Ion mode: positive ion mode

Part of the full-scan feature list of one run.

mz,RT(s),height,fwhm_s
130.007,167,1.3e1,6
117.935,167,1.2e1,5
276.158,168,6.1e0,4
288.195,168,6.1e0,5
431.221,168,5.1e0,6
166.092,168,5.1e0,5
156.068,168,1.5e1,3
102.018,170,5.1e0,3
259.050,170,3.9e1,3
159.030,170,2.1e1,4
220.051,170,9.1e0,5
241.889,170,6.1e0,3
159.026,171,1.7e1,5
112.958,171,1.1e1,4
414.040,171,1.0e1,3
132.101,171,2.7e1,3
204.139,171,8.1e0,4
189.125,172,3.7e1,3
102.012,173,1.0e1,6
344.193,174,1.5e1,4
100.512,174,8.8e0,5
135.099,175,3.2e1,5
342.211,175,1.7e1,3
135.105,176,3.7e1,5
229.158,176,2.6e1,6
112.016,176,9.1e0,5
335.113,176,3.6e1,4
143.956,177,7.1e0,6
117.089,177,6.1e0,5
149.954,177,6.1e0,5
401.215,178,6.1e0,4
186.959,178,3.3e1,3
117.936,178,8.1e0,6
145.931,179,1.6e1,8
111.986,179,1.1e1,4
130.004,180,7.1e0,3
474.212,181,8.1e0,2
110.020,181,1.3e1,7
416.240,181,1.1e1,4
102.094,181,7.1e0,5
136.063,182,1.3e1,3
468.158,182,1.1e1,7
261.132,182,7.1e0,4
302.213,183,3.0e1,3
154.985,183,5.8e0,5
114.975,184,8.1e0,6
128.955,184,4.7e1,25
130.010,185,7.1e0,5
116.069,185,1.6e1,7
158.003,186,1.5e1,7
103.042,186,5.1e0,4
186.960,187,2.7e1,9
757.183,187,1.8e1,3
114.973,187,1.2e1,5
102.092,188,9.0e0,5
130.050,189,6.6e0,3
130.971,191,4.7e1,7
146.064,191,3.4e1,4
223.107,191,2.8e1,4
190.088,192,2.4e1,3
303.135,192,8.1e0,4
222.017,192,8.1e0,4
207.067,193,3.2e1,3
267.138,194,3.2e1,3
112.022,196,1.3e1,3
155.002,196,1.0e1,6
408.135,196,6.1e0,3
111.022,196,2.4e1,24
115.965,196,1.0e1,6
113.970,198,4.5e1,4
141.963,198,4.0e1,5
186.960,198,2.9e1,7
419.127,199,3.7e1,2
110.022,199,1.0e1,4
171.995,199,8.1e0,6
265.156,200,3.9e1,3
145.936,201,9.3e0,6
145.086,202,1.2e1,4
111.991,202,1.1e1,5
410.881,203,6.4e0,5
599.163,203,4.2e1,5
114.969,203,1.3e1,5
186.957,204,2.9e1,7
551.929,204,2.8e1,4
341.150,204,2.0e1,3
568.109,204,1.4e1,3
438.028,204,1.4e1,3
158.004,205,1.4e1,4
139.992,205,8.1e0,4
143.957,206,7.6e0,2
115.967,207,1.5e1,2
171.993,207,9.1e0,6
117.939,207,6.1e0,3
111.018,208,2.9e1,18
157.999,208,9.1e0,3
102.096,208,8.1e0,5
197.084,208,1.8e1,4
148.055,208,6.1e0,3
544.296,208,6.1e0,5
259.115,209,2.1e1,6
100.509,209,6.1e0,6
112.018,210,1.1e1,9
457.118,212,4.2e1,4
263.154,213,1.1e1,4
163.098,213,3.9e1,3
743.213,213,3.3e1,4
115.967,214,1.0e1,9
154.992,214,1.0e1,5
102.015,214,7.1e0,5
263.140,215,1.4e1,4
169.981,215,9.2e0,9
102.090,215,8.1e0,4
110.019,215,1.2e1,7
139.979,215,9.1e0,4
586.252,215,6.7e0,6
128.954,216,3.4e1,5
427.161,216,2.1e1,4
1795.330,216,1.7e1,3
338.547,216,1.5e1,3
158.002,216,1.0e1,2
100.510,216,8.1e0,6
1214.209,217,3.5e1,3
117.956,217,8.1e0,11
102.093,218,7.1e0,7
130.157,218,2.3e1,4
112.958,218,6.1e0,4
149.030,218,6.1e0,3
111.022,219,3.0e1,16
727.214,220,4.9e1,4
467.120,220,4.8e1,4
128.950,220,3.1e1,3
158.008,220,1.4e1,6
112.019,220,1.2e1,8
845.179,220,1.0e1,3
191.148,221,2.9e1,3
114.973,221,1.3e1,11
147.047,221,3.8e1,5
221.075,221,1.3e1,4
111.523,221,8.1e0,3
117.938,222,1.0e1,3
130.010,222,7.1e0,6
159.960,222,6.1e0,4
318.215,223,7.1e0,3
743.192,223,3.6e1,4
186.960,223,3.3e1,22
459.288,223,1.6e1,3
667.853,225,3.1e1,4
159.966,226,8.5e0,6
452.172,226,3.0e1,3
924.145,227,1.3e1,3
688.356,227,9.1e0,5
651.139,227,8.1e0,3
1212.211,227,9.1e0,3
682.095,228,2.3e1,4
366.210,228,1.2e1,3
1200.216,228,1.0e1,3
603.137,228,4.6e1,4
1164.296,228,1.8e1,3
318.035,229,2.2e1,5
604.125,229,1.6e1,6
629.142,229,1.2e1,4
547.584,229,7.1e0,4
612.106,229,6.5e0,3
171.994,229,5.9e0,3
110.018,230,1.0e1,2
338.552,231,3.0e1,6
600.108,232,4.4e1,3
597.142,232,3.1e1,3
422.161,232,2.8e1,3
592.115,232,4.6e1,3
1199.245,232,3.5e1,4
599.609,232,3.1e1,3
302.215,232,1.7e1,2
548.151,233,3.8e1,3
1182.212,233,3.5e1,4
330.553,233,2.2e1,3
564.590,233,1.5e1,3
235.081,233,1.3e1,4
529.118,233,6.1e0,4
1276.244,235,3.4e1,2
611.797,235,1.6e1,2
609.152,236,4.2e1,4
675.783,236,2.4e1,4
102.094,236,7.1e0,8
112.964,237,1.3e1,4
112.016,237,1.2e1,12
729.218,238,1.4e1,4
436.196,238,1.2e1,4
113.966,238,4.4e1,8
422.164,238,4.2e1,3
128.955,238,3.6e1,10
475.252,238,1.2e1,3
175.149,239,4.5e1,3
583.150,239,1.5e1,5
158.002,241,1.5e1,5
115.965,241,1.4e1,6
660.815,242,3.2e1,2
100.509,242,6.1e0,6
416.234,243,4.1e1,4
594.119,243,2.6e1,2
